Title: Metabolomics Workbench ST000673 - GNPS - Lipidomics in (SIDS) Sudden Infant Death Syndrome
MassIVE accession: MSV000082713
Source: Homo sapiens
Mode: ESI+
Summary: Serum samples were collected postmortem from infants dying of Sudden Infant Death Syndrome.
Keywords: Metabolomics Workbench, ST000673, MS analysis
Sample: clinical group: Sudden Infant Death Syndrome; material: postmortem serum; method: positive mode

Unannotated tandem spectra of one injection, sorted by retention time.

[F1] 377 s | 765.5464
580.538 13
623.503 8
624.506 100

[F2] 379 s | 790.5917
184.073 17
605.550 48
649.519 20
758.569 4
782.570 100

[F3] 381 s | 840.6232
184.074 13
655.564 78
782.567 100

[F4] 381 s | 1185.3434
184.075 15
758.571 50
759.568 21
780.554 68
781.577 36
782.573 100
783.566 39
804.571 20
805.538 27
806.544 19
806.583 46
808.605 18
830.566 19
1185.338 61

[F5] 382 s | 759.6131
86.098 5
125.000 11
184.073 100
184.857 4
184.962 6
185.075 41
496.340 3
497.343 4
576.507 2
757.145 16

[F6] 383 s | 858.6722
184.073 78
758.569 100
759.573 43
841.495 3

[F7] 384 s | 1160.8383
184.072 15
597.487 6
721.475 7
722.477 6
758.567 91
759.572 38
780.551 100
781.552 57
782.566 51
783.568 22
804.552 55
805.555 30
806.566 13
1160.839 89

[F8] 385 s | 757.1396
184.073 100
185.076 9
431.190 5
575.503 2
599.514 3
712.422 7
732.538 2
732.568 3
755.537 9

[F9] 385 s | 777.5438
184.074 2
443.262 1
478.257 1
478.329 9
502.330 12
518.291 1
575.506 5
605.553 2
649.420 5
649.923 1
737.451 3
758.551 1
758.576 4
777.543 100

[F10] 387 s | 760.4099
125.000 5
184.073 100
185.076 50
186.078 23
758.139 6

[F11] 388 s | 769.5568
184.073 26
575.500 3
580.538 19
597.485 11
626.519 9
627.523 6
628.528 35
721.476 16
758.566 100
759.573 10
760.576 4
761.581 3
769.558 99

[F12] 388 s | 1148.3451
184.073 11
575.507 2
597.482 7
721.480 9
758.569 74
759.575 8
780.549 100
781.558 9
1148.333 24

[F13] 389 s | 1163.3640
184.071 9
758.568 73
759.570 28
760.574 7
782.564 11
783.561 9
784.583 100
785.588 17
786.597 3
808.582 9
809.584 9
810.583 3
1163.355 5

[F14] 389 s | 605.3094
117.010 6
307.243 1
347.174 2
441.295 1
570.458 1
573.472 1
575.301 32
588.467 1
605.317 100

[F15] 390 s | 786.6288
125.000 5
184.073 100
185.076 53
186.078 25
784.075 7

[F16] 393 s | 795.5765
184.073 23
623.500 12
747.492 14
748.502 2
759.574 2
782.570 3
783.570 3
784.585 100
785.590 16
786.586 4
790.574 4
795.586 43

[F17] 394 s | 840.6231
184.073 13
655.562 48
780.479 2
782.568 100

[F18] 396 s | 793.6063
184.074 65
185.076 10
652.537 8
784.584 100
785.588 95
786.588 9

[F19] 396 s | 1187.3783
184.074 7
623.493 3
747.495 6
758.569 4
782.572 6
783.560 3
784.586 67
785.588 11
806.565 100
807.567 17
808.582 11
809.597 3
830.564 2
831.565 2

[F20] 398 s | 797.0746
125.000 4
184.073 100
185.077 5
747.498 2
766.574 3
767.581 3
768.578 2
784.587 28
785.589 14
786.589 11
792.588 19
793.596 3
797.070 6

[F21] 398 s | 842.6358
184.073 12
784.586 100
842.634 22

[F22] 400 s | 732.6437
86.098 2
125.000 5
184.073 100
185.076 38
714.598 11
730.266 4

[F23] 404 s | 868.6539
184.073 11
767.573 3
768.586 5
785.592 5
810.599 100
868.648 31

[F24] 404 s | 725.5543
203.179 4
204.183 3
266.285 4
279.270 4
280.271 3
361.275 75
362.278 100
364.262 58
365.266 45
484.284 6
485.284 11
583.511 4
584.514 59
707.523 9

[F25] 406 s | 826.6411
184.072 14
768.590 100
826.630 26

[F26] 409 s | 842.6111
184.073 13
478.327 1
504.343 2
657.571 6
671.424 1
680.635 1
759.557 1
759.595 1
782.540 3
782.577 1
784.586 13
794.587 1
834.599 12
842.600 100

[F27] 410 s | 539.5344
236.238 5
237.242 6
252.269 3
253.273 3
264.269 32
265.273 38
282.280 3
283.284 4
491.503 3
503.503 8
521.514 100

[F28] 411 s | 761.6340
86.099 4
125.001 10
184.073 100
184.857 3
184.963 6
185.076 40
496.340 3
497.345 4
578.523 2
759.154 15

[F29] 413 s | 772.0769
146.982 3
184.073 92
185.076 9
504.353 3
577.522 5
599.508 13
600.501 8
723.497 15
724.500 13
760.583 100
761.588 100
762.588 9
763.591 2
772.075 22

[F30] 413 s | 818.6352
184.073 43
633.580 4
760.584 100

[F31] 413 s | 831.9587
184.073 100
185.077 7
186.076 5
648.570 8
744.580 18
744.605 9
758.585 17
772.564 6
773.592 7
786.596 12
810.592 69
810.646 5
811.603 96
812.608 18

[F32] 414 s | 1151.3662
184.072 10
599.502 6
723.487 4
760.584 90
761.570 3
761.594 5
781.574 3
782.567 100
783.570 10
1151.357 39

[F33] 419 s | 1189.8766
184.073 16
758.573 13
760.569 13
760.594 23
761.587 25
782.574 30
786.598 100
787.600 44
808.581 79
809.587 20
810.597 51
832.582 35
833.586 22
1189.887 31

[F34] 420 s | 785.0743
124.998 3
184.073 100
185.076 7
603.534 2
723.487 2
760.573 5
760.602 3
761.583 8
782.568 11
783.571 10
785.076 6

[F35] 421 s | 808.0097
184.073 44
185.076 4
603.537 2
625.513 9
749.505 12
786.600 76
787.604 100
788.607 48

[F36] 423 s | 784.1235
184.073 100
185.077 4
760.590 3
782.564 4

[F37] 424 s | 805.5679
184.073 8
185.077 2
502.329 9
503.331 1
506.365 8
603.535 3
603.559 1
663.440 6
665.447 1
718.579 1
765.467 1
786.603 5
787.607 5
805.575 100

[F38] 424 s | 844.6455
184.073 13
786.601 100
844.644 27

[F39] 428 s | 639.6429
88.113 36
252.268 1
264.271 12
282.280 3
516.519 2
534.524 33
552.534 13
622.323 1
622.410 1
639.638 100

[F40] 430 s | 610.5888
59.063 11
283.262 3
312.265 2
314.281 5
315.281 4
336.260 4
337.263 5
339.285 4
369.351 5
534.531 3
575.501 20
592.565 3
593.506 11
610.585 100

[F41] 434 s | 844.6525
184.073 37
659.597 3
786.601 100

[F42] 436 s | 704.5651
184.073 12
563.540 86
704.563 100

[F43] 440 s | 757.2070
184.071 40
237.236 5
252.267 6
264.267 32
265.270 7
282.277 4
558.564 9
559.567 9
576.563 17
576.584 6
577.576 58
595.588 9
738.627 27
739.632 100

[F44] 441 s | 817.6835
184.073 26
758.519 4
759.635 100
817.679 45

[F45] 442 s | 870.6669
184.073 15
812.616 100

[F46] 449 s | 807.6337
184.073 4
185.075 1
624.567 10
748.559 19
807.630 100

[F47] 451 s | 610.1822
221.084 8
263.233 3
267.002 6
281.051 10
311.259 20
313.274 40
337.275 36
339.290 21
355.069 42
400.988 5
415.043 4
575.502 81
593.514 8
610.182 100

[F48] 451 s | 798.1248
184.073 82
185.075 9
624.575 3
627.528 3
748.560 8
751.524 5
762.597 4
784.579 7
785.580 3
785.656 17
786.603 3
788.616 96
789.618 100
790.623 55

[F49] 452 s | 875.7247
184.073 10
788.616 100

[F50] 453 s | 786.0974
124.999 2
184.073 100
185.075 3
767.643 2

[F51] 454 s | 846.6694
184.074 13
788.614 100

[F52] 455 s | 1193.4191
184.073 10
627.539 5
751.530 5
786.659 4
787.655 5
788.612 82
789.619 14
807.635 5
809.584 6
809.647 7
810.597 100
811.598 17
812.607 6
1193.407 96

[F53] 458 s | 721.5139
59.063 3
103.086 1
184.074 10
185.078 2
579.537 3
580.541 32
721.506 100

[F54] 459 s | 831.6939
184.074 27
773.654 20
813.683 1
831.695 100

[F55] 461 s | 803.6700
184.074 17
622.615 1
623.619 5
640.625 2
641.629 8
736.559 1
737.563 1
745.598 2
760.534 4
773.655 1
785.657 4
795.632 6
796.633 6
803.663 100

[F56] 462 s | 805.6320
184.074 100
385.273 37
386.277 38
420.324 22
421.328 21
622.482 5
664.576 27
746.481 7
747.611 15
773.650 6
774.656 8
788.610 6
795.636 13
796.632 10

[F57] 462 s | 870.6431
184.074 6
687.563 4
783.565 1
810.601 2
811.561 12
812.611 58
870.634 100

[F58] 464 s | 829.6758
184.073 15
309.279 2
310.283 2
646.483 1
649.624 1
667.644 2
730.571 1
769.521 3
770.474 1
771.612 1
811.681 4
821.648 2
822.646 2
829.678 100

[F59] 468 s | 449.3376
59.063 69
162.947 6
222.020 3
262.255 12
262.265 2
288.194 4
410.304 15
419.314 65
419.819 14
449.336 100

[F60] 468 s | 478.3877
88.113 100
395.257 2
478.386 91

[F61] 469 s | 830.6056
184.073 25
185.076 3
385.275 15
446.341 8
508.288 1
689.586 4
771.491 3
772.620 56
813.679 1
821.641 1
822.652 1
823.653 1
824.654 2
830.615 100

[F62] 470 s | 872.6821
184.073 30
813.686 3
814.649 100

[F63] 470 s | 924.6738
125.002 1
184.071 10
820.538 1
824.645 1
825.648 1
864.626 1
866.660 16
924.686 100

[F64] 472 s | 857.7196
184.073 22
385.276 8
386.277 10
472.358 3
473.346 6
716.588 3
716.604 4
797.647 4
799.665 100
813.655 2
813.688 9
857.721 13

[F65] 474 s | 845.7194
184.073 19
787.597 2
787.668 100
845.721 18

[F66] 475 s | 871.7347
184.074 16
813.685 100
871.739 12

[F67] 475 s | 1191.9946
184.074 10
750.581 11
759.632 5
787.671 100
788.649 7
788.678 5
789.664 2
809.651 66
810.642 3
814.697 4
835.671 5
836.674 3

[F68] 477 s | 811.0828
184.073 40
264.272 4
626.591 9
627.587 61
628.599 3
630.621 6
750.577 13
751.579 100
752.583 13
786.613 3
787.648 4
787.677 3
792.667 12
808.582 3

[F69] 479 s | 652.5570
59.063 4
263.236 4
337.277 2
355.285 42
379.285 24
435.349 11
463.380 14
491.408 12
519.441 10
575.502 14
616.609 1
634.612 4
635.526 1
652.551 100

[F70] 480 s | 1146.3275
281.052 4
341.021 6
355.068 16
371.100 14
429.089 11
445.121 10
503.107 5
519.140 3
810.657 2
835.668 20
836.660 8
1111.262 3
1111.293 5
1146.325 100

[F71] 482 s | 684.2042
147.067 1
207.033 2
221.084 4
266.999 2
281.050 3
295.101 2
324.987 1
341.018 15
355.069 11
400.982 2
415.043 1
429.090 26
445.120 1
684.203 100

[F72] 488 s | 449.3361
59.063 64
84.082 2
308.173 3
366.208 3
407.184 2
410.340 2
428.833 5
449.336 100

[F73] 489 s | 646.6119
250.253 2
262.252 20
264.268 10
280.262 3
610.591 7
610.617 3
611.561 2
628.596 100
629.546 2
629.569 2
646.609 29

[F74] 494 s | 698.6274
88.079 2
88.113 35
282.287 4
295.228 2
369.330 1
369.355 22
370.345 1
371.375 2
439.378 15
583.545 3
638.157 4
663.537 5
681.595 1
698.617 100

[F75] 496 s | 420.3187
162.947 9
184.067 3
222.013 3
281.017 4
313.000 21
325.039 20
337.193 4
337.225 5
385.347 9
399.768 4
403.148 3
403.358 6
411.315 20
420.317 100

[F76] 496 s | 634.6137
250.254 7
262.254 30
264.272 3
280.267 5
586.594 5
598.592 10
616.600 100
634.613 31

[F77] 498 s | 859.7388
184.073 17
801.683 100
859.734 20

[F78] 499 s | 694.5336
579.534 100
653.315 3
694.537 23

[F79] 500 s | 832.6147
184.073 26
385.276 25
448.354 13
519.443 12
521.458 9
597.485 15
615.490 12
649.520 28
691.594 9
773.508 38
774.640 14
789.562 6
797.665 100
815.666 19

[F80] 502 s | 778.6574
221.048 3
467.409 4
473.334 5
479.370 8
481.389 7
491.409 3
505.388 5
519.442 34
561.449 7
601.525 5
603.538 5
743.624 20
761.626 11
778.651 100

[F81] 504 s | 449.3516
59.064 100
350.345 10
419.807 4
428.810 15

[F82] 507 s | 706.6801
59.063 10
184.072 1
261.221 1
369.354 1
411.347 4
489.394 5
517.425 5
591.577 1
605.603 1
630.617 4
648.630 1
671.575 1
689.578 1
706.679 100

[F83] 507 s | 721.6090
59.064 9
100.110 3
184.074 5
236.236 9
264.268 13
580.539 11
586.591 11
604.601 72
606.555 4
622.612 24
630.599 4
630.626 5
648.636 2
721.602 100

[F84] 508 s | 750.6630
88.112 100
184.074 43
264.264 66
282.276 9
361.287 46
390.275 35
439.379 35
519.445 52
609.531 19
630.607 19
630.626 74
644.579 13
715.500 27
733.522 28

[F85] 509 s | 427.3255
71.073 1
86.097 2
162.947 11
185.114 1
222.015 6
240.037 1
264.262 5
264.269 2
264.279 2
295.202 3
386.380 2
406.334 3
418.320 28
427.327 100

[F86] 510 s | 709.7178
88.113 35
411.350 5
412.350 12
413.350 13
414.373 4
491.407 16
492.398 5
519.430 8
520.430 12
604.603 31
622.609 5
692.524 6
692.596 19
709.716 100

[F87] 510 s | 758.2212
147.065 2
184.073 7
207.033 1
221.084 3
267.003 1
281.051 16
295.099 1
326.967 1
341.016 7
355.071 5
415.036 5
429.087 8
503.105 13
758.223 100

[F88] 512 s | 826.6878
184.073 27
646.648 5
654.614 14
778.606 29
779.615 2
808.701 9
815.700 100
816.706 8

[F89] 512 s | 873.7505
184.074 16
815.700 100
873.747 22

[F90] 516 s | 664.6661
59.063 9
279.290 1
495.269 1
496.268 3
552.331 4
608.398 4
628.626 2
629.536 14
629.618 3
646.641 16
647.428 2
647.543 7
647.669 9
664.669 100

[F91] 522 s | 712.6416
74.098 20
88.114 1
118.123 1
369.360 1
694.683 3
712.644 100
